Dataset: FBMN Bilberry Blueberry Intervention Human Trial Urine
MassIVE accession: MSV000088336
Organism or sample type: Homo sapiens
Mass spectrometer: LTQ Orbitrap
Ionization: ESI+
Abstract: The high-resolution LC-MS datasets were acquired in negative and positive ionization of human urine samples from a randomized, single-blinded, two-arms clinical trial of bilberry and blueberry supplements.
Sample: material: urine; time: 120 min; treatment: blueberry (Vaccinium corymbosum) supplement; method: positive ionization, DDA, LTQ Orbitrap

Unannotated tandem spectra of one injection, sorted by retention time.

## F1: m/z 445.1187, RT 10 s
129.1372:15 129.1559:15 172.9536:11 192.8896:16 192.9249:13 192.9386:13 192.9666:12 193.0361:15 193.0558:11 193.1132:12 262.7917:12 270.2368:20 341.0119:13 341.3376:50 343.2368:17 352.9598:12 409.3529:13 429.0876:100

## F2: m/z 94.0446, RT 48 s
51.9008:15 51.9068:23 51.9130:13 54.0401:32 54.0549:78 54.0678:100 54.0776:81 54.0816:60 58.9915:14 62.0235:21 70.9211:17

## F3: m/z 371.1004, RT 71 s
129.1314:15 143.0368:10 192.8765:14 192.9001:12 192.9160:12 192.9539:21 192.9889:12 193.0271:11 193.0520:15 193.0722:12 193.1298:15 193.1505:12 196.8687:17 262.7707:12 341.2915:48 343.2112:15 353.2735:9 355.0693:100

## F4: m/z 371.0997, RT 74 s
129.1157:12 129.1362:8 129.1456:7 129.1610:8 129.1740:7 192.8509:9 192.8557:9 192.8951:9 192.9330:13 192.9825:8 193.0494:8 193.1318:8 262.7817:10 341.1717:9 341.2984:27 341.3371:12 343.2245:8 355.0689:100

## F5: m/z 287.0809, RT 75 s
76.9167:7 129.1031:11 129.1248:8 129.1408:8 129.1628:6 143.0273:8 168.1859:5 173.0621:11 177.0668:100 192.8374:7 192.8582:8 192.8893:6 192.9085:13 192.9640:8 193.0078:11 193.0350:6 193.0833:6 262.7915:10

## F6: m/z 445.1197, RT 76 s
129.0985:15 129.1144:10 129.1402:8 143.0270:9 143.0334:9 192.8167:10 192.8402:18 192.9188:14 192.9329:10 192.9730:11 193.0263:10 193.0380:8 193.1024:9 262.7849:11 341.0165:14 341.2812:41 343.2303:15 429.0877:100

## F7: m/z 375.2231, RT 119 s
120.1091:12 129.0811:12 129.0926:13 129.1037:12 129.1228:16 129.1649:19 192.8752:18 192.9192:16 192.9476:14 192.9762:12 192.9880:14 193.0511:12 226.1169:31 244.1280:25 262.7780:13 341.2991:51 343.2238:21 357.2124:100

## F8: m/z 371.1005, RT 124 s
120.1125:6 129.1197:10 129.1659:6 192.8695:13 192.9983:7 193.0252:13 193.0844:6 193.1187:6 193.1662:6 262.7874:8 270.2567:10 318.7917:6 341.2029:6 341.3069:15 341.3391:22 343.2335:10 352.9897:6 355.0690:100

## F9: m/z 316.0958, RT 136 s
100.0751:11 129.1410:16 129.1660:12 172.9601:10 192.8947:15 192.9169:11 192.9393:10 192.9699:16 192.9975:13 193.0555:13 193.0723:9 193.1356:11 203.0479:100 213.0684:24 260.1958:9 262.7740:15 270.2172:10 270.2500:13

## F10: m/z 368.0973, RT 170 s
94.8967:5 120.1026:7 129.1047:5 129.1156:5 192.8393:5 192.8501:7 192.9193:6 192.9646:5 192.9832:7 193.0518:5 193.1309:5 206.0444:100 262.7918:6 270.2317:8 318.9314:4 341.2839:23 343.2400:5 352.9568:5

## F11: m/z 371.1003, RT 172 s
94.8953:7 120.1019:10 129.0960:8 129.1045:6 129.1186:5 129.1610:8 142.9309:6 192.8212:6 192.8423:8 192.9186:11 193.0309:8 262.7904:8 270.2314:11 318.8868:6 341.3013:29 348.9285:6 352.9543:9 355.0693:100

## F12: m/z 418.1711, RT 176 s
129.0892:10 129.0980:6 129.1184:7 129.1603:9 191.7679:7 192.8324:11 192.8695:8 192.9120:12 192.9417:8 192.9717:6 192.9864:7 193.0239:7 193.0469:8 262.7963:8 341.2910:31 343.2427:11 348.9368:7 400.1603:100

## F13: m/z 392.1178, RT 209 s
129.1520:14 129.1650:10 143.0206:13 143.0376:13 168.1776:10 192.9224:12 192.9457:12 192.9817:16 193.0330:18 193.0577:10 193.0951:14 193.1246:11 193.1695:16 199.0596:100 262.7769:10 319.0863:12 341.2897:52 343.2176:14

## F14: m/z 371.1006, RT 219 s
129.1473:5 129.1595:7 129.1723:6 192.9114:7 192.9354:8 192.9423:8 192.9725:9 193.0193:10 193.0826:8 193.1096:6 193.1269:7 193.1546:5 262.7834:6 270.2574:5 341.3105:30 343.2256:9 348.9164:5 355.0690:100

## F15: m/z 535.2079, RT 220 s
191.0894:5 192.0951:26 193.0460:2 193.1017:11 210.1280:100 262.7893:2 341.3047:7 343.2352:2 467.1818:4

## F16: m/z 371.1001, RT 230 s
129.0927:7 129.1152:6 129.1360:10 129.1504:8 192.8756:10 192.9029:12 192.9573:11 192.9756:7 192.9997:7 193.0207:9 193.0429:7 193.0998:7 262.7902:10 341.2749:26 341.3193:9 343.2367:10 348.9338:7 355.0691:100

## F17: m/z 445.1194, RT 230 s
129.1233:10 129.1411:12 192.8452:11 192.8676:15 192.9045:15 192.9482:17 192.9774:10 193.0082:10 193.0179:10 193.0847:10 193.1384:11 262.7871:14 341.2907:48 341.3439:10 343.2311:10 348.9313:10 353.2305:11 429.0876:100

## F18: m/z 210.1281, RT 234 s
54.0479:18 54.0507:18 54.0598:26 54.0631:12 54.0652:14 54.0684:16 54.0712:11 54.0736:14 54.0770:30 54.0800:27 54.0836:8 129.1391:9 190.9835:8 191.0893:22 192.0952:100 192.9284:9 193.0074:10 193.1017:42

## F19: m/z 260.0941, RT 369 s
70.9214:11 94.9630:12 129.1442:15 130.0489:11 143.0343:23 191.7684:16 192.8915:11 192.9086:11 192.9215:11 192.9519:15 192.9723:20 193.0296:11 193.0680:19 193.1460:13 214.1429:51 239.1183:19 242.1383:100 243.1420:22

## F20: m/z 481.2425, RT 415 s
129.1012:6 129.1070:6 129.1394:5 192.8376:5 192.9147:9 192.9692:5 193.0155:6 193.0361:5 262.7753:6 270.2363:6 305.2101:100 341.2692:7 341.3104:20 341.3528:6 343.2152:8 352.9622:6 467.1528:14 474.9464:6

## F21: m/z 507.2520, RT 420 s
129.1675:4 192.8790:5 192.9278:5 192.9522:4 192.9950:4 253.1948:8 262.7725:4 270.2428:4 271.2050:44 295.2042:6 313.2155:16 331.2260:100 341.3529:14 343.2131:4 352.9728:4 467.1521:8 474.9229:4 489.2467:68

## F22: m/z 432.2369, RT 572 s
120.1003:4 129.1414:6 129.1608:4 192.8952:6 192.9088:4 192.9638:5 193.0670:4 193.0895:4 193.1403:4 262.8105:4 281.1030:9 341.3654:17 343.2618:6 348.9259:4 352.9572:5 369.1688:7 387.1790:100 409.3383:4

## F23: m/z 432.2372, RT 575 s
129.1192:13 129.1319:15 129.1532:16 143.0243:12 192.8947:17 192.9295:15 192.9739:14 192.9957:13 193.0312:13 193.0839:15 193.1638:15 193.1732:13 262.7956:16 281.1020:11 341.3247:52 343.2428:19 353.2596:11 387.1792:100

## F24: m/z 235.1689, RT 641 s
54.0410:14 54.0438:15 54.0473:14 54.0524:26 54.0548:27 54.0605:32 54.0633:28 54.0658:37 54.0693:15 54.0725:41 54.0779:37 54.0810:24 179.1061:100 190.9931:13 192.8708:15 192.9047:15 192.9498:15 193.0173:12

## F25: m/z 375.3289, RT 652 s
129.1069:8 129.1482:12 143.0109:6 192.8521:7 192.8803:11 192.9129:13 192.9600:8 192.9877:9 193.0092:7 193.0271:12 193.0898:9 193.1046:10 193.1673:7 211.2045:19 262.8047:7 313.2365:100 318.9745:8 343.2548:12

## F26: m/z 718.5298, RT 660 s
192.8750:6 192.9509:6 193.0011:6 193.0878:7 243.2301:5 262.7910:8 287.2576:7 318.9958:6 341.3985:13 343.2399:7 467.1845:13 474.9412:6 547.3300:8 572.0135:10 572.0743:8 625.2133:5 672.7416:16 701.5033:100

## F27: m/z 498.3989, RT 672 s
129.0862:5 129.1079:5 129.1565:5 192.8082:6 192.8273:6 192.8613:6 192.9062:7 192.9686:7 193.0195:5 193.0975:5 270.2289:8 327.2008:6 341.3779:20 343.2477:4 352.9476:6 467.1965:13 474.9235:5 481.3723:100

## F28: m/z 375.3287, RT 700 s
129.0868:19 129.1287:14 129.1620:14 192.8119:12 192.8270:17 192.8655:17 192.8992:14 192.9454:14 192.9881:11 193.0203:11 193.0675:14 211.2053:28 262.7868:13 313.2366:100 318.8675:11 341.3932:22 343.2318:18 348.9315:12

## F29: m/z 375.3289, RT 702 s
120.1045:12 129.0895:13 129.0985:12 129.1321:13 129.1656:12 192.8354:14 192.9314:10 192.9455:13 192.9931:17 193.0195:11 193.0753:14 211.2045:22 262.8042:17 270.2345:15 313.2366:100 318.8656:11 343.2538:15 352.9596:17
